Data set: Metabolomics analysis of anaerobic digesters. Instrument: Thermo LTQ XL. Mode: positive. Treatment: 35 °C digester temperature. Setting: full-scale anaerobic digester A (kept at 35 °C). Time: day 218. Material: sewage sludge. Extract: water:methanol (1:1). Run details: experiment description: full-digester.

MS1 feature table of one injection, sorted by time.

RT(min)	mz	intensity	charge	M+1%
11.29	268.097	4.3e4	-	-
11.29	568.176	1.0e4	-	-
11.30	299.044	1.7e4	-	-
11.32	165.113	6.2e4	-	-
11.32	222.152	1.1e4	-	-
11.33	120.968	1.0e4	-	-
11.33	107.966	9.4e3	-	-
11.35	104.989	4.6e4	-	-
11.35	308.088	4.2e4	-	-
11.35	366.054	3.2e4	-	-
11.35	311.095	1.8e4	-	-
11.35	104.999	1.4e4	-	-
11.36	288.117	2.8e4	-	-
11.36	389.213	2.1e4	-	-
11.36	77.070	1.3e4	-	-
11.36	104.998	1.1e4	-	-
11.37	74.096	5.7e4	-	-
11.37	331.081	3.2e4	-	-
11.37	164.029	1.1e4	-	-
11.39	426.987	2.7e4	-	-
11.42	451.646	1.2e4	-	-
11.42	76.503	9.3e3	-	-
11.43	286.129	1.2e4	-	-
11.45	325.073	5.7e4	-	-
11.45	320.094	2.2e4	-	-
11.45	226.988	1.8e4	-	-
11.45	308.113	1.4e4	-	-
11.45	246.923	1.1e4	-	-
11.45	510.056	9.1e3	-	-
11.46	176.102	1.7e4	-	-
11.46	169.064	1.1e4	-	-
11.46	217.105	8.8e3	-	-
11.48	120.964	2.1e4	-	-
11.49	286.120	4.6e4	-	-
11.49	286.108	3.8e4	-	-
11.49	62.981	1.3e4	-	-
11.49	382.949	1.2e4	-	-
11.51	96.921	4.1e4	-	-
11.51	82.945	1.8e4	-	-
11.51	164.920	1.1e4	-	-
11.51	107.966	8.5e3	-	-
11.52	325.072	7.8e4	-	-
11.52	122.964	5.0e4	-	-
11.52	326.067	4.2e4	-	-
11.52	308.106	2.1e4	-	-
11.52	389.213	1.6e4	-	-
11.52	331.073	1.1e4	-	-
11.54	266.157	1.3e4	-	-
11.54	452.634	1.2e4	-	-
11.54	260.044	9.1e3	-	-
11.55	165.109	4.6e4	-	-
11.55	153.063	9.4e3	-	-
11.55	173.078	8.5e3	-	-
11.57	98.918	1.5e4	-	-
11.58	148.060	7.2e4	-	-
11.58	451.152	1.9e4	-	-
11.58	308.082	1.2e4	-	-
11.60	300.946	3.0e4	-	-
11.60	178.924	1.1e4	-	-
11.61	346.051	7.3e4	-	-
11.61	81.987	4.5e4	-	-
11.61	428.054	2.8e4	-	-
11.61	288.118	2.8e4	-	-
11.61	82.945	1.7e4	-	-
11.61	192.024	1.4e4	-	-
11.63	289.113	2.1e4	-	-
11.63	77.071	1.8e4	-	-
11.64	326.067	6.8e4	-	-
11.64	246.206	9.4e3	-	-
11.64	242.961	8.5e3	-	-
11.65	308.102	4.3e4	-	-
11.65	104.108	2.3e4	-	-
11.65	286.099	2.2e4	-	-
11.65	559.344	1.7e4	-	-
11.65	240.109	1.3e4	-	-
11.65	100.112	7.8e3	-	-
11.67	548.352	1.6e4	-	-
11.67	602.187	1.2e4	-	-
11.67	240.015	8.3e3	-	-
11.67	479.278	7.5e3	-	-
11.68	165.109	5.6e4	-	-
11.68	180.987	4.6e4	-	-
11.68	611.172	2.0e4	-	-
11.70	451.650	1.7e4	-	-
11.70	106.996	1.0e4	-	-
11.70	193.143	9.3e3	-	-
11.70	243.287	8.5e3	-	-
11.71	218.943	6.5e4	-	-
11.71	124.087	1.0e4	-	-
11.71	299.044	9.4e3	-	-
11.73	130.158	1.3e5	1	7
11.73	406.072	4.0e4	-	-
11.73	360.958	2.3e4	-	-
11.73	164.106	2.0e4	-	-
11.73	269.100	1.1e4	-	-
11.73	341.023	1.1e4	-	-
11.73	382.949	1.0e4	-	-
11.74	450.649	9.5e4	2	42
11.74	286.121	4.8e4	-	-
11.74	286.105	4.3e4	-	-
11.74	601.689	1.8e4	-	-
11.74	114.091	1.5e4	-	-
11.74	507.328	1.4e4	-	-
11.76	286.108	5.2e4	-	-
11.76	164.106	2.2e4	-	-
11.76	158.912	1.1e4	-	-
11.76	306.263	8.7e3	-	-
11.77	81.987	6.2e4	-	-
11.77	104.070	1.1e4	-	-
11.79	594.204	7.4e4	-	-
11.79	268.097	5.0e4	-	-
11.79	308.088	5.0e4	-	-
11.79	593.702	2.5e4	-	-
11.79	196.083	1.5e4	-	-
11.79	207.159	1.1e4	-	-
11.79	140.067	1.1e4	-	-
11.80	268.103	3.0e4	-	-
11.80	239.043	2.0e4	-	-
11.80	65.012	1.2e4	-	-
11.80	134.117	1.2e4	-	-
11.82	136.940	3.6e5	-	-
11.82	326.067	8.5e4	-	-
11.82	233.035	4.0e4	-	-
11.82	138.938	3.1e4	-	-
11.82	234.916	7.5e3	-	-
11.83	220.941	1.2e4	-	-
11.86	195.079	2.6e5	-	-
11.86	217.061	9.0e4	-	-
11.86	80.947	3.4e4	-	-
11.86	310.099	2.0e4	-	-
11.86	384.082	1.5e4	-	-
11.86	331.081	1.5e4	-	-
11.86	146.094	1.4e4	-	-
11.86	269.096	1.0e4	-	-
11.86	308.252	8.3e3	-	-
11.88	81.987	6.5e4	-	-
11.88	601.188	4.0e4	-	-
11.88	255.017	1.5e4	-	-
11.88	327.069	1.2e4	-	-
11.89	593.201	2.5e5	-	-
11.89	165.109	6.4e4	-	-
11.89	268.097	4.3e4	-	-
11.89	386.073	3.1e4	-	-
11.89	101.070	2.2e4	-	-
11.89	64.023	9.0e3	-	-
11.89	305.063	7.5e3	-	-
11.93	82.026	2.3e4	-	-
11.93	118.086	2.2e4	-	-
11.93	78.955	9.1e3	-	-
11.95	325.072	1.2e5	-	-
11.95	609.175	7.9e4	-	-
11.95	212.106	3.7e4	-	-
11.95	76.075	3.2e4	-	-
11.95	382.028	2.4e4	-	-
11.95	324.062	1.5e4	-	-
11.95	196.083	1.4e4	-	-
11.95	384.026	1.1e4	-	-
11.95	286.044	1.0e4	-	-
11.95	132.101	7.5e3	-	-
11.96	458.635	5.4e4	1	31
11.96	595.197	3.8e4	-	-
11.96	278.955	3.5e4	-	-
11.96	288.117	3.2e4	-	-
11.96	286.127	2.0e4	-	-
11.96	362.025	1.3e4	-	-
11.96	460.136	1.2e4	-	-
11.98	286.100	2.2e4	-	-
11.98	288.118	2.0e4	-	-
11.98	144.927	1.2e4	-	-
11.98	286.183	9.9e3	-	-
11.99	266.157	1.3e4	-	-
11.99	435.250	1.2e4	-	-
11.99	240.109	1.2e4	-	-
11.99	207.159	1.2e4	-	-
12.01	326.067	8.5e4	-	-
12.02	164.106	2.1e4	-	-
12.04	324.059	1.7e4	-	-
12.04	338.968	1.4e4	-	-
12.04	523.302	1.2e4	-	-
12.04	158.912	1.1e4	-	-
12.04	553.206	8.4e3	-	-
12.05	451.647	2.0e4	-	-
12.05	610.178	1.8e4	-	-
12.05	79.990	1.3e4	-	-
12.05	328.063	8.8e3	-	-
12.05	60.043	8.5e3	-	-
12.07	324.075	3.4e4	-	-
12.08	308.101	4.3e4	-	-
12.10	288.110	2.2e5	-	-
12.10	88.075	1.1e5	-	-
12.10	325.072	1.1e5	-	-
12.10	452.148	1.4e4	-	-
12.10	64.001	1.2e4	-	-
12.10	78.955	1.0e4	-	-
12.11	165.109	7.8e4	-	-
12.11	449.216	4.3e4	-	-
12.11	459.137	2.4e4	-	-
12.13	435.250	1.1e4	-	-
12.13	375.250	9.6e3	-	-
12.13	193.142	9.2e3	-	-
12.13	124.095	8.6e3	-	-
12.13	286.138	8.5e3	-	-
12.14	346.163	2.4e4	-	-
12.14	82.026	1.8e4	-	-
12.16	602.187	1.8e4	-	-
12.16	240.109	8.4e3	-	-
12.17	268.103	4.1e4	-	-
12.17	382.028	2.4e4	-	-
12.17	77.071	1.7e4	-	-
12.17	523.301	1.1e4	-	-
12.17	243.287	9.6e3	-	-
12.17	341.024	7.5e3	-	-
12.19	165.109	9.9e4	-	-
12.19	268.097	4.2e4	-	-
12.19	471.352	3.6e4	1	32
12.19	170.128	3.2e4	-	-
12.19	90.091	1.8e4	-	-
12.19	398.001	1.1e4	-	-
12.19	270.093	1.1e4	-	-
12.19	234.917	1.1e4	-	-
12.20	146.094	1.5e4	-	-
12.22	265.111	1.2e4	-	-
12.25	308.102	3.0e4	-	-
12.25	193.143	1.0e4	-	-
12.26	286.254	1.4e4	-	-
12.26	384.025	9.6e3	-	-
12.27	286.101	2.7e4	-	-
12.27	391.284	1.1e4	-	-
12.29	308.104	1.7e4	-	-
12.30	458.638	3.0e4	-	-
12.30	288.120	2.2e4	-	-
12.30	324.060	1.5e4	-	-
12.32	402.046	1.8e4	-	-
12.35	165.109	1.1e5	-	-
12.36	286.090	9.4e3	-	-
12.36	305.157	7.8e3	-	-
12.38	268.097	4.2e4	-	-
12.38	338.967	8.9e3	-	-
12.38	256.939	8.0e3	-	-
12.39	212.086	3.7e4	-	-
12.39	289.113	2.3e4	-	-
12.39	164.099	1.1e4	-	-
12.39	117.113	8.1e3	-	-
12.41	286.132	1.2e4	-	-
12.41	270.094	1.1e4	-	-
12.41	553.207	1.0e4	-	-
12.42	697.522	3.8e4	-	-
12.42	82.026	1.6e4	-	-
12.42	327.071	1.4e4	-	-
12.42	98.918	1.4e4	-	-
12.42	398.001	1.1e4	-	-
12.44	193.144	1.1e4	-	-
12.44	207.159	8.0e3	-	-
12.45	214.084	1.7e4	-	-
12.45	601.689	9.8e3	-	-
12.47	268.103	4.0e4	-	-
12.47	308.087	1.5e4	-	-
12.47	289.110	1.0e4	-	-
12.48	286.121	5.5e4	-	-
12.48	82.026	1.6e4	-	-
12.50	286.108	6.2e4	-	-
12.50	286.106	5.5e4	-	-
12.50	286.120	5.4e4	-	-
12.50	164.114	3.3e4	-	-
12.50	324.062	2.0e4	-	-
12.50	308.089	2.0e4	-	-
12.50	286.102	1.8e4	-	-
12.51	364.091	4.6e4	-	-
12.51	118.086	2.0e4	-	-
12.51	286.094	1.2e4	-	-
12.51	297.990	8.9e3	-	-
12.53	286.135	8.8e3	-	-
12.56	398.002	1.1e4	-	-
12.57	288.119	2.2e4	-	-
12.57	310.099	1.4e4	-	-
12.59	130.158	2.2e5	-	-
12.59	112.896	1.8e4	-	-
12.59	164.117	1.4e4	-	-
12.59	370.295	1.1e4	-	-
12.59	375.250	7.9e3	-	-
12.60	326.067	8.5e4	-	-
12.60	324.075	2.8e4	-	-
12.60	277.061	1.1e4	-	-
12.60	571.219	7.7e3	-	-
12.62	325.072	1.0e5	-	-
12.62	138.938	1.9e4	-	-
12.62	90.091	1.2e4	-	-
12.66	219.097	7.8e3	-	-
12.66	287.108	7.5e3	-	-
12.67	594.206	1.4e4	-	-
12.67	473.338	1.2e4	-	-
12.67	459.635	9.3e3	-	-
12.67	328.063	8.7e3	-	-
12.69	286.102	1.7e4	-	-
12.69	146.093	1.5e4	-	-
12.69	451.150	1.2e4	-	-
12.69	132.101	1.1e4	-	-
12.70	164.114	3.7e4	-	-
12.70	286.122	3.6e4	-	-
12.70	59.059	1.9e4	-	-
12.70	611.172	1.1e4	-	-
12.70	286.044	1.1e4	-	-
12.72	268.097	4.2e4	-	-
12.72	523.302	1.1e4	-	-
12.72	193.143	9.4e3	-	-
12.73	463.302	1.9e4	-	-
12.73	602.188	1.1e4	-	-
12.73	243.287	9.7e3	-	-
12.75	164.107	8.8e4	-	-
12.75	286.107	6.7e4	-	-
12.75	324.078	2.0e4	-	-
12.75	466.623	1.6e4	-	-
12.75	82.026	1.4e4	-	-
12.75	163.132	9.6e3	-	-
12.75	217.104	8.0e3	-	-
12.76	118.086	3.2e4	-	-
12.76	610.178	1.3e4	-	-
12.76	507.328	1.3e4	-	-
12.76	601.188	1.1e4	-	-
12.76	168.123	8.1e3	-	-
12.78	123.091	2.0e5	-	-
12.78	164.080	1.4e4	-	-
12.78	269.097	1.1e4	-	-
12.78	214.084	1.1e4	-	-
12.78	305.157	9.3e3	-	-
12.78	194.591	8.9e3	-	-
12.79	204.141	3.1e4	-	-
12.81	286.108	5.3e4	-	-
12.81	286.099	1.8e4	-	-
12.81	286.127	1.7e4	-	-
12.81	286.183	1.0e4	-	-
12.81	458.347	7.7e3	-	-
12.82	326.066	6.8e4	-	-
12.82	112.895	2.1e4	-	-
12.82	594.203	1.7e4	-	-
12.84	130.159	2.3e5	1	8
12.85	286.095	1.2e4	-	-
12.85	82.026	1.1e4	-	-
12.87	178.125	6.6e4	-	-
12.87	176.139	2.1e4	-	-
12.87	114.091	1.7e4	-	-
12.87	164.140	1.3e4	-	-
12.87	80.947	1.2e4	-	-
12.87	370.294	1.1e4	-	-
12.88	123.091	2.6e5	-	-
12.88	60.057	8.6e3	-	-
12.90	268.095	2.3e4	-	-
12.90	186.995	1.3e4	-	-
12.90	288.202	1.0e4	-	-
12.90	284.085	9.3e3	-	-
12.91	325.073	9.0e4	-	-
12.91	286.123	3.0e4	-	-
12.91	305.087	1.2e4	-	-
12.93	164.119	1.5e4	-	-
12.93	414.321	1.1e4	-	-
12.93	324.061	1.0e4	-	-
12.94	150.094	1.6e4	-	-
12.94	302.304	8.0e3	-	-
12.96	268.103	3.0e4	-	-
12.96	288.117	2.7e4	-	-
12.96	146.094	2.0e4	-	-
12.96	240.015	1.4e4	-	-
12.96	311.095	1.3e4	-	-
12.96	165.115	1.2e4	-	-
12.97	222.152	1.7e4	-	-
12.97	270.093	1.1e4	-	-
12.99	398.002	9.1e3	-	-
12.99	77.003	7.7e3	-	-
13.00	419.276	2.9e4	-	-
13.00	202.969	1.5e4	-	-
13.00	269.101	1.4e4	-	-
13.00	207.159	1.1e4	-	-
13.00	98.918	1.1e4	-	-
13.00	523.302	1.0e4	-	-
13.02	88.075	1.5e5	-	-
13.05	118.086	3.2e4	-	-
13.05	479.278	9.2e3	-	-
13.08	164.140	8.5e3	-	-
13.09	74.096	1.9e5	-	-
13.09	192.141	1.3e5	-	-
13.09	326.068	5.7e4	-	-
13.09	286.099	1.3e4	-	-
13.09	199.180	1.1e4	-	-
13.09	346.163	1.1e4	-	-
13.09	420.280	1.0e4	-	-
13.11	114.892	9.2e3	-	-
13.12	96.922	1.8e4	-	-
13.12	114.091	1.5e4	-	-
13.14	165.109	2.9e5	-	-
13.14	286.108	3.8e4	-	-
13.14	105.042	2.4e4	-	-
13.14	324.076	1.2e4	-	-
13.14	362.025	7.7e3	-	-
13.15	193.143	1.1e4	-	-
13.17	320.094	1.3e4	-	-
13.17	414.321	1.3e4	-	-
13.17	294.929	1.3e4	-	-
13.17	60.057	9.1e3	-	-
13.17	217.049	7.9e3	-	-
13.18	288.119	1.9e4	-	-
